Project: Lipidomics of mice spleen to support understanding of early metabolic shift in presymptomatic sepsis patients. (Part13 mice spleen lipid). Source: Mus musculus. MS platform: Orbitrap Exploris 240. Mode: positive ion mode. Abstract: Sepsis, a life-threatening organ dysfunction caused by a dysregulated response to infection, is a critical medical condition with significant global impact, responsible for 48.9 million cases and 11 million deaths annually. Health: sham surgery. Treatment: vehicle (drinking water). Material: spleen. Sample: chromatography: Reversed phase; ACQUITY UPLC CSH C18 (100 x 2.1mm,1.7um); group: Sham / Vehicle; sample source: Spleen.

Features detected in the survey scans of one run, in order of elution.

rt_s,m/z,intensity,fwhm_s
853,1259.332,9.5e5,3
853,870.695,8.5e5,6
853,1284.364,8.4e5,10
853,268.979,5.2e5,3
853,1146.335,2.8e5,7
854,1282.366,1.3e6,10
854,1356.321,5.5e5,7
854,905.667,4.1e5,5
854,624.237,3.9e5,26
854,565.567,6.9e5,14
854,1201.074,5.5e5,3
854,1148.320,4.9e5,3
854,1412.378,3.6e5,5
854,537.535,3.3e5,18
855,313.274,1.1e6,4
855,1232.041,9.8e5,3
855,1161.348,6.5e5,3
855,986.232,4.1e5,3
855,653.549,3.1e5,3
855,1391.189,3.1e5,6
855,1040.335,2.4e5,6
855,1284.276,2.4e5,5
855,584.473,2.3e5,8
856,656.619,2.0e6,3
856,642.603,1.7e6,4
856,597.545,1.2e6,4
856,341.305,1.2e6,4
856,687.515,1.1e6,4
856,750.408,1.0e6,5
856,681.496,7.7e5,3
856,670.635,6.3e5,3
856,1211.108,4.7e5,3
856,749.485,4.1e5,3
856,704.508,4.1e5,4
856,920.709,3.6e5,5
856,677.486,3.6e5,3
856,1308.298,3.1e5,5
856,674.607,2.7e5,3
856,892.542,2.2e5,33
856,1322.316,1.9e6,7
856,640.588,7.3e5,5
856,710.391,3.0e5,5
856,1354.255,2.5e5,16
856,710.516,2.3e5,7
857,894.695,1.7e6,5
857,1326.322,1.2e6,6
857,778.590,8.3e5,7
857,638.656,6.8e5,43
857,548.504,5.8e5,42
857,1145.275,5.0e5,6
857,1099.325,4.4e5,4
857,645.543,3.7e5,5
857,685.204,3.3e5,6
857,1285.277,3.2e5,8
857,1287.272,2.8e5,6
857,476.306,2.5e5,18
857,1447.381,2.4e5,4
857,558.422,2.3e5,28
858,1113.340,1.1e6,4
858,1112.340,9.8e5,4
858,1084.306,5.4e5,4
858,1038.270,4.9e5,3
858,1123.240,3.5e5,8
858,1368.269,3.1e5,10
858,1147.267,3.0e5,6
858,285.010,3.0e5,3
858,1343.335,2.9e5,5
858,239.149,2.9e5,20
858,1333.223,2.8e5,12
858,1159.290,2.8e5,10
858,716.437,2.8e5,59
858,817.606,2.7e5,7
858,1191.264,2.5e5,7
858,699.256,2.2e5,20
858,1142.384,2.7e6,4
858,1156.389,2.1e6,4
858,721.596,1.5e6,4
858,1155.382,1.1e6,4
858,1115.515,9.2e5,3
858,716.640,9.1e5,4
858,1479.243,7.1e5,20
858,299.062,6.9e5,4
858,359.028,6.1e5,3
858,1141.367,5.5e5,3
858,355.070,5.5e5,4
858,1039.268,5.3e5,3
858,1037.270,4.0e5,3
858,964.215,3.6e5,4
858,268.978,3.4e5,3
858,950.802,3.1e5,6
859,779.594,5.6e5,8
859,952.285,4.0e5,3
859,368.425,3.3e5,15
859,440.358,2.9e5,43
860,1130.295,2.6e6,4
860,744.593,2.3e6,3
860,749.548,1.3e6,4
860,1187.358,1.1e6,3
860,1186.359,8.2e5,3
860,765.521,6.2e5,3
860,1011.326,5.6e5,3
860,786.640,4.7e5,4
860,950.286,3.6e5,3
860,758.222,3.2e5,7
860,569.433,2.5e5,3
860,848.516,2.5e5,41
860,1010.324,5.3e5,3
860,800.655,4.4e5,3
860,772.623,4.3e5,5
860,1282.297,4.0e5,3
860,727.566,3.4e5,4
860,1144.273,3.3e5,9
861,774.357,5.6e5,3
861,728.569,2.9e5,5
862,580.603,2.9e5,3
862,800.569,2.1e5,3
862,870.695,1.5e6,5
862,772.274,8.3e5,3
862,749.750,4.9e5,3
862,732.582,3.0e5,4
862,738.597,2.4e5,3
862,941.700,2.2e5,7
863,1318.232,2.3e6,3
863,693.689,9.1e5,3
863,1476.241,5.1e5,23
863,1297.260,5.1e5,3
863,706.683,4.8e5,3
863,735.734,4.7e5,3
863,1472.340,4.0e5,25
863,802.631,2.4e5,3
863,1280.371,2.2e5,3
864,1292.217,5.7e5,3
864,712.645,2.2e5,8
864,604.603,2.2e6,4
864,695.703,2.2e6,4
864,892.244,1.2e6,4
864,656.583,5.3e5,8
864,850.654,5.0e5,4
864,681.689,3.6e5,3
864,1232.275,3.1e5,3
864,1308.399,2.8e5,6
864,1235.272,2.2e5,3
865,660.569,5.3e5,4
865,794.687,5.1e5,4
865,817.714,3.3e5,6
865,661.538,2.4e5,8
865,902.666,2.4e5,3
865,1206.293,2.3e6,5
865,1249.327,2.2e5,10
866,906.260,1.6e6,3
866,1264.354,1.5e6,4
866,1262.356,1.1e6,4
866,674.646,3.5e5,3
866,760.463,3.0e5,6
866,1294.285,2.9e5,14
866,572.436,2.7e5,6
866,540.447,2.6e5,19
866,278.893,2.4e5,20
866,600.469,2.4e5,6
866,686.440,2.1e5,22
867,1324.322,2.5e6,18
867,1409.410,1.4e6,4
867,1369.560,9.6e5,4
867,1395.398,9.0e5,3
867,1372.601,8.8e5,3
867,1478.242,8.8e5,27
867,288.922,8.4e5,23
867,299.062,7.3e5,3
867,1327.322,6.9e5,14
867,1480.242,5.6e5,16
867,1333.346,5.5e5,3
867,371.101,4.5e5,18
867,1100.214,3.0e5,8
867,283.175,3.0e5,26
867,1438.459,2.9e5,3
867,1306.400,2.6e5,5
867,533.280,2.3e5,17
867,782.084,2.2e5,6
867,1369.214,2.1e6,3
867,1371.297,1.7e6,5
867,1368.166,1.5e6,3
867,1389.308,1.4e6,3
867,1372.162,1.3e6,3
867,1334.348,9.1e5,3
867,1369.103,7.8e5,3
867,1354.359,6.5e5,3
867,355.070,6.4e5,3
867,1370.665,6.3e5,3
867,359.029,6.2e5,4
867,203.086,6.0e5,4
867,1126.390,6.0e5,2
867,1388.289,5.3e5,26
867,268.978,4.7e5,3
867,388.254,4.5e5,5
867,526.431,4.0e5,423
867,1112.345,4.0e5,3
867,570.458,3.5e5,18
867,1383.398,3.4e5,4
867,242.121,3.4e5,14
867,223.064,3.2e5,6
